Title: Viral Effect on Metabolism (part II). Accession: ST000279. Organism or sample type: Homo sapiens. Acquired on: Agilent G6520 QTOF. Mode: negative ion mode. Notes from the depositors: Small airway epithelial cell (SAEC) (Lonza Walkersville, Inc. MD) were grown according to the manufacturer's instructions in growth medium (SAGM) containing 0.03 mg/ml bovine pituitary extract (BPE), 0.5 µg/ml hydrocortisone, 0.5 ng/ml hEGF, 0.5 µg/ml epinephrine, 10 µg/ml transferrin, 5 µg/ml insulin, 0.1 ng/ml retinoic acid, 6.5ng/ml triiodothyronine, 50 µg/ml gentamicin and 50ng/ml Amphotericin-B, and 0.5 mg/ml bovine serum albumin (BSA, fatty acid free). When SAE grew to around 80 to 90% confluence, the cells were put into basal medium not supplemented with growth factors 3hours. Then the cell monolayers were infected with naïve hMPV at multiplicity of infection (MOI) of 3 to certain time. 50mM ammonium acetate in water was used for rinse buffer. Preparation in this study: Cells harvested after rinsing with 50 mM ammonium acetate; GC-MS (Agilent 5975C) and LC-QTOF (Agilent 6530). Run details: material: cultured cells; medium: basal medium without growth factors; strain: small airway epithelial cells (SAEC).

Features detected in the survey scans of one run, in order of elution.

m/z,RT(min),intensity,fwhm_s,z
477.322,12.91,2.0e3,10,-
463.285,12.93,3.6e3,42,1
485.264,12.93,1.9e3,11,-
377.190,12.93,1.7e3,20,-
388.139,12.93,1.7e3,16,-
263.040,12.95,2.8e3,23,-
497.277,12.95,2.4e3,27,-
325.026,12.95,2.1e3,7,-
318.148,12.96,1.9e3,27,-
543.293,12.96,1.8e3,11,-
169.986,12.98,4.8e3,9,-
194.005,12.98,1.8e3,8,-
624.398,12.98,1.7e3,12,-
257.046,12.98,1.7e3,94,-
174.991,13.01,3.8e3,34,-
115.005,13.01,2.3e3,10,-
287.048,13.01,1.9e3,8,-
339.029,13.03,3.3e3,7,-
305.939,13.03,1.7e3,14,-
347.209,13.03,1.6e3,15,-
273.993,13.05,2.9e3,17,-
323.047,13.05,2.9e3,7,-
225.991,13.05,2.1e3,13,-
289.967,13.06,3.5e3,16,-
620.336,13.06,1.9e3,19,-
582.007,13.08,1.7e3,10,-
337.228,13.08,1.7e3,35,-
244.014,13.10,2.8e3,11,-
250.029,13.10,2.0e3,8,-
566.034,13.10,1.9e3,11,-
266.004,13.10,1.8e3,15,-
522.065,13.11,5.2e3,9,1
560.023,13.11,4.6e3,9,1
371.007,13.11,1.7e3,10,-
380.100,13.11,1.7e3,15,-
538.039,13.13,4.6e3,9,-
528.077,13.13,3.0e3,8,-
216.020,13.13,2.7e3,14,-
228.046,13.13,2.6e3,13,-
729.056,13.13,2.0e3,9,-
506.094,13.13,1.7e3,10,-
847.108,13.16,5.0e3,10,1
869.093,13.16,3.1e3,9,1
204.005,13.16,3.1e3,14,-
341.991,13.16,1.6e3,8,-
853.118,13.18,3.8e3,10,1
267.976,13.18,1.7e3,8,-
578.009,13.23,5.2e3,15,1
345.084,13.23,1.7e3,14,-
684.083,13.25,3.7e3,14,1
351.096,13.25,2.5e3,83,-
722.042,13.25,2.5e3,9,-
160.062,13.26,5.1e3,12,-
724.075,13.26,2.1e3,8,-
662.371,13.26,2.0e3,86,-
474.273,13.26,1.9e3,8,-
339.038,13.26,1.6e3,6,-
513.289,13.28,2.1e3,18,-
490.285,13.28,1.8e3,7,-
289.079,13.28,1.6e3,6,-
487.282,13.30,4.8e3,87,-
514.301,13.30,4.4e3,90,-
472.259,13.30,2.0e3,11,-
663.363,13.30,1.9e3,51,-
488.282,13.31,3.3e3,78,-
365.228,13.31,2.3e3,13,-
462.278,13.31,1.8e3,22,-
499.284,13.31,1.7e3,25,-
295.183,13.31,1.7e3,7,-
182.059,13.33,4.8e3,15,-
78.960,13.33,2.7e3,13,-
635.360,13.33,2.1e3,84,1
444.244,13.33,1.9e3,42,-
511.289,13.33,1.7e3,10,-
242.081,13.35,4.3e3,15,-
96.971,13.35,3.8e3,15,-
244.058,13.35,3.0e3,15,-
529.283,13.35,2.2e3,59,-
194.987,13.35,2.0e3,43,-
325.021,13.35,1.9e3,13,-
530.294,13.35,1.7e3,17,-
432.265,13.36,3.6e3,335,-
515.295,13.36,3.2e3,88,-
470.254,13.36,2.6e3,87,-
381.184,13.36,2.6e3,85,-
404.232,13.36,2.1e3,87,-
502.251,13.36,1.9e3,27,-
397.153,13.38,2.2e3,28,-
531.291,13.38,1.7e3,17,-
418.254,13.40,2.6e3,96,-
503.281,13.40,2.2e3,19,-
334.145,13.40,2.1e3,24,-
377.183,13.40,2.0e3,6,-
345.090,13.40,2.0e3,20,-
531.282,13.40,1.8e3,45,-
608.384,13.41,2.4e3,214,-
297.203,13.43,4.0e3,90,-
156.952,13.43,2.5e3,8,-
222.914,13.43,1.9e3,38,-
309.083,13.43,1.7e3,14,-
444.251,13.43,1.7e3,28,-
277.056,13.45,1.6e3,14,-
375.179,13.46,2.7e3,35,-
415.161,13.48,1.7e3,20,-
476.327,13.51,2.9e3,21,-
495.277,13.51,1.9e3,9,-
361.191,13.51,1.7e3,67,-
232.922,13.51,1.7e3,20,-
275.106,13.55,2.8e3,26,-
471.265,13.55,2.6e3,32,-
394.976,13.55,1.8e3,209,-
345.093,13.55,1.7e3,19,-
274.054,13.58,2.7e3,43,-
503.277,13.58,2.1e3,12,-
375.184,13.58,2.0e3,8,-
156.952,13.60,2.5e3,11,-
286.048,13.60,1.8e3,23,-
277.059,13.60,1.8e3,12,-
377.190,13.60,1.7e3,23,-
406.249,13.60,1.6e3,28,-
474.275,13.61,2.3e3,22,-
430.247,13.61,1.9e3,107,-
460.303,13.63,2.3e3,29,-
295.185,13.63,2.0e3,22,-
325.189,13.63,2.0e3,59,-
503.285,13.63,1.9e3,11,-
415.275,13.63,1.7e3,13,-
194.983,13.65,1.9e3,16,-
60.995,13.65,1.7e3,90,-
513.285,13.68,2.3e3,54,-
310.880,13.68,2.1e3,41,-
244.907,13.68,1.9e3,82,-
232.922,13.70,2.2e3,16,-
624.405,13.71,2.0e3,274,-
609.361,13.73,2.0e3,126,-
255.027,13.75,3.4e3,32,-
414.253,13.75,2.7e3,91,-
253.218,13.75,1.7e3,74,-
263.038,13.76,3.4e3,36,-
463.293,13.76,3.3e3,10,-
309.081,13.76,1.9e3,27,-
625.395,13.76,1.7e3,46,-
220.889,13.78,4.5e3,77,-
304.171,13.78,2.9e3,124,-
501.266,13.78,1.9e3,15,-
120.035,13.80,2.9e3,60,-
261.128,13.81,2.2e3,36,-
176.931,13.81,1.8e3,31,-
253.074,13.83,2.8e3,11,-
347.214,13.83,2.0e3,17,-
263.039,13.85,3.1e3,37,-
263.103,13.85,1.9e3,32,-
388.137,13.85,1.8e3,7,-
603.346,13.86,1.9e3,86,-
178.985,13.86,1.8e3,42,-
297.107,13.88,3.5e3,12,-
511.285,13.88,2.0e3,40,-
313.079,13.88,1.9e3,12,-
325.022,13.90,2.2e3,36,-
516.294,13.90,2.1e3,54,-
318.149,13.90,2.0e3,154,-
450.301,13.90,2.0e3,8,-
490.297,13.90,1.9e3,11,-
287.228,13.90,1.9e3,31,-
211.064,13.90,1.7e3,57,-
517.284,13.91,2.7e3,87,-
225.076,13.91,2.1e3,43,-
490.281,13.91,1.7e3,8,-
445.282,13.93,2.2e3,43,-
446.263,13.93,1.7e3,5,-
375.186,13.95,2.5e3,9,-
460.307,13.95,2.4e3,8,-
477.327,13.95,1.8e3,6,-
271.021,13.96,3.2e3,48,-
194.984,13.96,1.9e3,8,-
215.037,13.96,1.8e3,94,-
491.280,13.96,1.7e3,16,-
274.104,13.98,5.1e3,12,-
195.036,13.98,2.1e3,101,-
311.172,13.98,2.0e3,78,-
156.953,14.00,2.8e3,17,-
489.283,14.01,4.3e3,92,-
445.279,14.01,2.1e3,12,-
291.102,14.03,2.9e3,66,-
513.281,14.03,2.0e3,32,-
296.086,14.03,1.9e3,13,-
462.281,14.03,1.9e3,49,-
556.308,14.03,1.7e3,12,-
503.279,14.06,2.4e3,30,-
334.146,14.06,2.1e3,54,-
275.109,14.08,3.1e3,9,-
261.129,14.08,2.0e3,41,-
415.274,14.08,1.6e3,14,-
471.266,14.10,2.3e3,34,-
583.353,14.10,2.2e3,96,-
406.248,14.10,1.8e3,120,-
274.056,14.11,2.4e3,25,-
178.986,14.11,2.0e3,137,-
420.253,14.11,1.7e3,36,-
248.055,14.11,1.7e3,15,-
